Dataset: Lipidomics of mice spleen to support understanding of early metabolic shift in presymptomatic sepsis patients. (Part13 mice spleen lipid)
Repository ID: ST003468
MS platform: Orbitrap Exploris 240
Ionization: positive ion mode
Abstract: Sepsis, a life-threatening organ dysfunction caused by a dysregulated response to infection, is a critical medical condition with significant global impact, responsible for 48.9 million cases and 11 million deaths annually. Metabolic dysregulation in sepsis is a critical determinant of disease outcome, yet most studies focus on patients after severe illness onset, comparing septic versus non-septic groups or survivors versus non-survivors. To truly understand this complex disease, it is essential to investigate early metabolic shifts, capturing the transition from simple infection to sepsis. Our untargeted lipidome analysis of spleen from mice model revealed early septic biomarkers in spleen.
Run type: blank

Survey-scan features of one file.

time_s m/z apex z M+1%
526 700.235 2.2e6 1 68
526 910.218 8.2e5 1 83
526 852.231 6.9e5 1 72
526 1074.288 4.1e5 1 97
526 960.159 1.4e5 - -
527 882.262 2.1e5 - -
527 939.248 1.6e5 - -
531 711.567 4.2e5 1 40
533 760.200 4.4e5 1 71
534 1148.306 1.8e5 - -
534 1149.307 2.2e5 1 94
538 1148.216 4.0e5 1 63
538 1127.099 1.7e5 - -
540 1160.233 1.5e6 1 102
540 1132.201 1.1e6 1 100
540 1146.217 3.3e5 1 112
540 1125.099 1.4e5 1 93
541 1110.172 3.2e5 - -
542 1137.196 1.8e5 - -
544 536.202 1.7e5 - -
545 909.228 3.9e5 - -
545 801.162 3.4e5 1 81
546 891.212 1.9e6 1 86
546 931.199 4.6e5 1 80
546 947.179 3.8e5 1 82
546 1050.204 1.7e5 1 36
546 954.281 1.5e6 1 86
546 968.296 4.4e5 1 92
546 908.238 2.1e5 - -
547 928.249 1.9e6 1 55
547 714.250 1.6e6 1 66
547 982.312 8.5e5 1 92
547 955.155 1.9e5 - -
547 1086.250 1.7e5 1 96
548 1044.204 2.2e6 - -
548 956.154 1.8e5 - -
548 1075.297 1.7e5 1 107
548 931.257 1.7e5 - -
548 1074.297 1.5e5 - -
548 910.221 5.9e5 1 89
550 1101.267 6.9e5 1 91
551 1072.234 6.2e5 1 93
551 1100.267 6.1e5 - -
551 654.211 1.6e5 1 60
551 938.244 1.5e5 1 84
556 490.426 1.1e6 1 34
556 533.476 1.7e5 - -
558 594.244 1.3e6 1 56
558 546.488 1.2e6 1 42
558 518.457 8.0e5 1 40
558 473.399 5.3e5 1 36
558 922.219 2.3e5 1 86
558 532.473 3.7e5 - -
558 951.249 2.5e5 1 80
558 950.249 2.5e5 - -
562 1194.818 1.0e6 1 80
562 821.206 2.4e5 1 80
563 1215.747 5.9e5 1 82
563 1222.849 1.8e5 1 80
567 760.238 1.2e6 1 74
568 890.282 3.4e5 1 71
569 834.220 1.8e6 1 76
570 379.014 1.7e5 - -
570 1161.233 6.6e5 1 108
571 1104.170 1.8e6 1 108
572 818.200 5.9e5 - -
572 934.203 3.1e5 - -
572 222.113 2.6e5 - -
572 1107.169 1.3e6 1 68
572 1160.232 7.5e5 - -
572 845.291 5.3e5 - -
572 985.239 3.6e5 1 80
572 1132.200 3.5e5 - -
572 892.542 2.0e5 - -
572 361.366 1.6e5 - -
573 956.281 1.3e6 - -
573 359.029 5.6e5 - -
573 863.326 4.7e5 - -
573 984.240 3.4e5 - -
573 1110.168 2.8e5 - -
573 1076.286 2.3e5 - -
573 204.573 2.3e5 - -
573 204.823 1.9e5 - -
574 876.342 1.7e6 1 48
574 860.328 1.3e6 1 72
574 931.198 8.9e5 1 66
574 299.062 8.1e5 1 15
574 355.070 6.3e5 - -
574 819.358 6.1e5 - -
574 949.178 5.1e5 - -
574 859.305 4.4e5 - -
574 429.089 2.5e5 - -
574 908.242 2.3e5 - -
574 803.256 2.3e5 - -
574 716.437 2.2e5 - -
574 204.567 2.0e5 - -
574 835.292 1.9e5 - -
574 864.266 1.2e6 1 74
574 839.209 7.1e5 1 71
574 832.294 3.8e5 1 74
